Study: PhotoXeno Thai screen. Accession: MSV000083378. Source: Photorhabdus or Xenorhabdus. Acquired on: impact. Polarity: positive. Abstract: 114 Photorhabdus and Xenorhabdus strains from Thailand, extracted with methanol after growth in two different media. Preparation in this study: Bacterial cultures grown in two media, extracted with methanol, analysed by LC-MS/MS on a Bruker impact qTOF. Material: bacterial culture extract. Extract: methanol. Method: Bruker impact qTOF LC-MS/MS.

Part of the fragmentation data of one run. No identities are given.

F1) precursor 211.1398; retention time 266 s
[
95.0586   54
98.0590   425
99.0371   59
103.0533   516
105.0692   73
107.0488   52
107.0590   54
109.0752   468
110.0584   74
113.9624   52
114.0912   282
115.0526   97
118.0636   142
119.0719   335
120.0800   999
121.0826   136
122.0822   51
127.0490   62
132.0648   46
134.0959   716
137.0702   179
138.1268   240
149.1077   78
153.0656   50
154.0729   150
155.1539   56
161.1070   298
162.1090   53
165.0675   54
165.1026   51
179.0686   45
183.1481   68
195.0910   294
196.0945   48
209.1282   67
211.1437   232
]

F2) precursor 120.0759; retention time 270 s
[
96.9937   67
102.0453   185
103.0537   999
103.9689   101
104.0564   129
105.0435   225
106.0455   174
117.0553   163
118.0860   118
]

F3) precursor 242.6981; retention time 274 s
[
95.0588   98
97.0758   51
97.9893   92
100.1111   999
101.1134   109
103.0528   145
105.0679   112
108.0672   68
109.9893   54
112.0804   36
113.1038   37
114.0601   40
116.0014   47
119.0592   46
120.0796   260
121.0337   37
123.0041   105
128.1060   147
130.0647   59
131.1286   42
134.0945   43
135.0961   40
141.9618   39
148.0386   101
149.9809   83
151.1224   90
154.0734   110
162.9999   37
163.1219   44
166.0614   40
166.9948   39
167.0723   50
177.1356   43
181.0844   57
194.0775   40
226.1195   37
]

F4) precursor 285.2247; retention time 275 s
[
100.0748   36
100.1110   56
114.0905   999
115.0938   73
120.0801   203
131.1285   49
141.1128   63
142.0858   524
143.0890   44
162.0914   69
166.0860   122
185.1647   99
208.0970   41
213.1598   184
227.1861   117
244.2131   462
245.2158   54
]

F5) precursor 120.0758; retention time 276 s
[
95.0456   175
96.0508   73
102.0445   130
103.0529   999
104.0567   497
105.0443   169
105.0575   226
106.0475   124
117.0554   51
118.0762   135
120.0792   135
]

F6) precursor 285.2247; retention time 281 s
[
100.0748   33
114.0906   999
115.0938   59
131.1284   54
141.1130   81
142.0857   613
143.0891   46
185.1647   143
213.1595   256
214.1629   34
227.1863   132
244.2132   616
245.2160   82
285.2285   46
]

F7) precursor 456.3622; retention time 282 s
[
112.0642   201
113.0804   196
114.0911   999
120.0832   230
123.0792   264
128.1065   211
129.1029   607
132.1001   338
133.0840   705
134.0266   397
139.0855   230
142.0857   612
143.1178   201
156.0778   274
156.1021   250
161.0811   220
173.0381   240
174.0757   215
203.0502   279
211.1440   264
213.1610   920
221.0908   338
231.0629   211
235.1227   206
244.2143   353
267.1806   230
275.0862   211
285.1936   255
302.1536   235
326.1795   215
326.2459   235
333.1606   206
346.0620   201
357.2935   367
435.3265   284
456.3618   588
]

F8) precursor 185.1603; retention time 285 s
[
95.0455   176
95.0849   176
97.9676   999
99.9359   209
100.9301   895
101.0691   209
104.0575   236
105.0703   154
106.0635   285
107.0590   187
107.9581   214
108.0553   269
108.9875   148
112.0172   165
113.9631   198
115.0519   406
116.0474   209
118.9411   176
119.0578   170
119.0706   159
120.0790   252
126.9636   159
128.9364   198
129.9705   176
130.9185   203
132.0830   214
134.9198   220
140.0512   192
146.1131   165
157.0736   236
165.0488   192
171.0901   280
172.0995   637
173.1022   225
181.1629   170
183.0925   192
]

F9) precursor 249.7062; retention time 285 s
[
96.0431   60
96.0783   76
100.1110   567
101.1147   58
102.9270   40
103.0522   44
104.0511   53
110.0594   270
114.0889   40
115.0520   47
118.0637   42
119.0635   40
120.0812   177
121.0636   45
121.0839   56
123.0887   49
128.0531   50
128.1057   170
131.0488   40
132.0658   43
133.0752   69
135.0904   59
136.0987   41
139.0858   999
140.0901   92
142.0688   45
148.0870   43
149.1043   49
156.0759   40
159.0904   88
161.1057   47
165.0663   89
167.0818   47
207.1129   57
235.1067   131
248.1391   42
]

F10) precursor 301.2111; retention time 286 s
[
95.0840   65
100.1113   50
110.0707   175
114.0903   578
115.0937   30
118.0676   999
119.0712   79
120.0631   45
121.0657   35
128.1063   50
141.1128   60
142.0855   395
185.1639   32
213.1594   98
217.1367   139
227.1867   96
244.2133   413
245.1319   31
245.2156   38
301.2144   61
]

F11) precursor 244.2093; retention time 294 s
[
95.0597   56
95.0840   263
96.0681   44
96.0840   53
97.0989   119
98.0591   97
103.0526   55
105.0681   59
107.0845   143
109.0994   216
110.0703   999
110.0955   70
111.0540   50
111.0760   48
115.0526   71
117.0565   48
117.0669   53
118.0639   126
120.0809   125
124.0775   46
126.0895   62
130.0641   166
132.0815   106
135.0545   82
135.0791   79
142.0638   52
143.0730   51
144.0802   108
146.0594   251
154.0708   63
155.0556   43
155.0936   54
159.0912   290
168.1366   120
170.0621   80
188.0695   120
]

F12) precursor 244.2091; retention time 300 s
[
95.0593   37
95.0844   324
97.0743   31
97.1000   92
98.0218   45
98.0604   49
98.0962   32
100.1113   34
103.0535   33
105.0697   51
107.0597   38
107.0837   48
109.1004   110
110.0702   999
111.0547   86
111.0788   51
112.1103   40
120.0811   128
125.0702   38
126.0911   117
128.0709   45
134.0704   53
135.0541   128
136.0404   31
140.1062   146
151.0852   35
153.0651   53
154.0735   31
155.0910   37
165.0757   60
]
